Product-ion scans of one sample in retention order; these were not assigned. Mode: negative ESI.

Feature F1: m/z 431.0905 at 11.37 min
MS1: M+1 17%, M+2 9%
[74.0235,3%], [79.9561,31%], [124.0062,45%], [128.0341,7%], [143.0450,11%], [160.0059,5%], [179.0452,4%], [210.0875,5%], [254.0783,6%], [272.0883,7%], [288.0641,2%], [306.0765,100%], [431.0919,3%]

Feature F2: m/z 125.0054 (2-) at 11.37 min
[64.9688,2%], [79.9561,100%], [80.9555,29%], [80.9603,4%], [107.9834,2%]

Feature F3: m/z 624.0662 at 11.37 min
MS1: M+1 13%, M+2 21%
[79.9561,20%], [124.0061,100%], [213.7742,5%], [249.0217,47%], [374.0358,26%], [499.0508,37%]

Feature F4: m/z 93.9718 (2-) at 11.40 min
[52.0170,1%], [56.5658,2%], [62.0364,1%], [63.9612,38%], [79.9561,34%], [93.9718,100%]

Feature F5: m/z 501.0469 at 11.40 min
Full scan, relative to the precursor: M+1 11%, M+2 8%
[79.9561,22%], [81.9521,6%], [124.0063,100%], [126.0020,30%], [216.7671,7%], [249.0217,41%], [251.0178,38%], [376.0343,9%]

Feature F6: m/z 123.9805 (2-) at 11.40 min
[79.9561,100%], [106.9798,3%]

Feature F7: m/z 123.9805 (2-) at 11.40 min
[79.9561,100%], [106.9797,2%]

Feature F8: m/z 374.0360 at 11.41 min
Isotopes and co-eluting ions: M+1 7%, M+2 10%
[79.9561,28%], [124.0062,100%], [249.0217,25%], [279.3269,2%]

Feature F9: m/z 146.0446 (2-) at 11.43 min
[50.1186,4%], [51.3620,4%], [52.2636,4%], [58.0285,4%], [67.9558,4%], [84.0445,6%], [85.0476,9%], [100.5636,6%], [100.6230,4%], [102.0549,100%], [102.4637,5%], [110.0430,19%], [128.0343,47%], [128.0537,27%], [129.0380,13%], [146.0448,26%]

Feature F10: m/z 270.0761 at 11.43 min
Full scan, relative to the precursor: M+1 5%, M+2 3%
[79.9562,37%], [108.0109,8%], [124.0061,100%], [124.8917,5%], [124.9408,7%], [133.8850,8%], [207.1559,5%]

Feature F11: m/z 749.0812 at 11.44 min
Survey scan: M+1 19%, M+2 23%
[79.9561,22%], [124.0062,100%], [249.0217,70%], [374.0363,4%], [499.0511,77%], [624.0669,29%]

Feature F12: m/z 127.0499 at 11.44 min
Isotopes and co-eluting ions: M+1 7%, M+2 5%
[68.0890,10%], [81.9516,19%], [90.0057,10%], [109.0394,25%], [127.0502,100%]

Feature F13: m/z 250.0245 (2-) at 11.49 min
[79.9561,51%], [80.9553,7%], [124.0062,100%], [125.0107,58%], [214.5024,7%], [214.5296,6%]

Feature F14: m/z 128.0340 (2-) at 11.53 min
[62.8956,7%], [66.9279,6%], [95.7257,7%], [107.5613,6%], [128.0342,100%], [144.0248,6%]

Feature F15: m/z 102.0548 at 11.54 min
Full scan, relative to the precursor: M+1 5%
[52.0526,13%], [78.5791,14%], [80.7052,13%], [89.1605,14%], [102.0549,100%]

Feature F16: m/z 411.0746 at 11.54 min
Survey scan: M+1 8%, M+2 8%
[79.9561,41%], [80.9640,21%], [124.0062,12%], [136.0058,4%], [166.0169,85%], [186.9944,2%], [212.1111,31%], [247.2000,2%], [267.9632,2%], [286.0599,100%]

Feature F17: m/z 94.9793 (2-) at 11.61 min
[76.9688,100%], [94.9794,26%]

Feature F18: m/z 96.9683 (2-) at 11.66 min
[78.9578,100%], [96.9684,12%]

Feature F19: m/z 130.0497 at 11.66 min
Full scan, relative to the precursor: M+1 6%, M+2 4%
[58.0285,88%], [63.0251,5%], [88.0391,100%], [130.0501,17%]

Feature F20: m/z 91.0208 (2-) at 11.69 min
[57.2599,2%], [58.4563,2%], [58.8140,2%], [59.2582,2%], [59.9659,13%], [67.4536,2%], [74.9895,100%], [75.9608,5%], [91.0210,9%], [93.0001,49%]

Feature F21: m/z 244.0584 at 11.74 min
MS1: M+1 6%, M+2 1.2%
[60.9918,63%], [78.9578,79%], [95.9605,28%], [96.9684,100%], [122.9840,16%], [123.9923,3%], [152.0106,8%]

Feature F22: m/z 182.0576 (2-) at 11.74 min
[78.9578,100%], [95.9606,7%], [96.9683,7%], [182.0578,6%]

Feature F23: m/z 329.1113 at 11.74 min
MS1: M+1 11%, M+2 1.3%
[102.0548,13%], [128.0341,10%], [146.0447,100%], [220.7607,2%]

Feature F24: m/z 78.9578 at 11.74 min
[78.9578,100%]

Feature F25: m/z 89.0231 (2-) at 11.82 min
[56.5685,7%], [59.3246,7%], [61.6767,9%], [62.2911,8%], [72.9962,7%], [89.0231,100%]

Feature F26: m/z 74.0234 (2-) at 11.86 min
[50.1340,2%], [51.3079,2%], [55.9006,2%], [74.0235,100%], [78.0857,2%], [87.4398,2%]

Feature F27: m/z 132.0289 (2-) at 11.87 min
[71.0126,16%], [72.0080,3%], [88.0391,100%], [114.0184,5%], [115.0025,27%], [132.0289,34%]

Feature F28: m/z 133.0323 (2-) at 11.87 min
[60.5935,10%], [72.0158,23%], [73.9414,10%], [88.0390,32%], [89.0423,100%], [91.4145,10%], [115.4402,10%], [116.0060,49%], [133.0329,46%]

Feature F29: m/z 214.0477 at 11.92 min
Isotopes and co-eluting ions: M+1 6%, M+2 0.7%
[78.9578,100%], [140.0107,63%], [152.9945,18%], [214.0479,94%]

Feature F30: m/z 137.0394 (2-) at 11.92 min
[58.4864,7%], [66.6344,7%], [66.8369,6%], [74.0230,12%], [81.4550,6%], [92.0462,100%], [101.0087,6%], [119.0160,18%], [119.0292,6%], [137.0398,29%], [156.9312,6%]

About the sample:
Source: Mus musculus
Instrument: Thermo Q Exactive HF hybrid Orbitrap
Run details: method: HILIC; SeQuant ZIC-pHILIC (150 x 2.1mm, 5um); material: Retina; health: hyperglycemia-associated retinopathy (phase I ROP model); extract: 80% methanol; time: postnatal day 10; strain: C57BL/6J; treatment: streptozotocin 50 mg/kg/day i.p. P1-P9
Data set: Postnatal hyperglycemia alters amino acid profile in retinas
Accession: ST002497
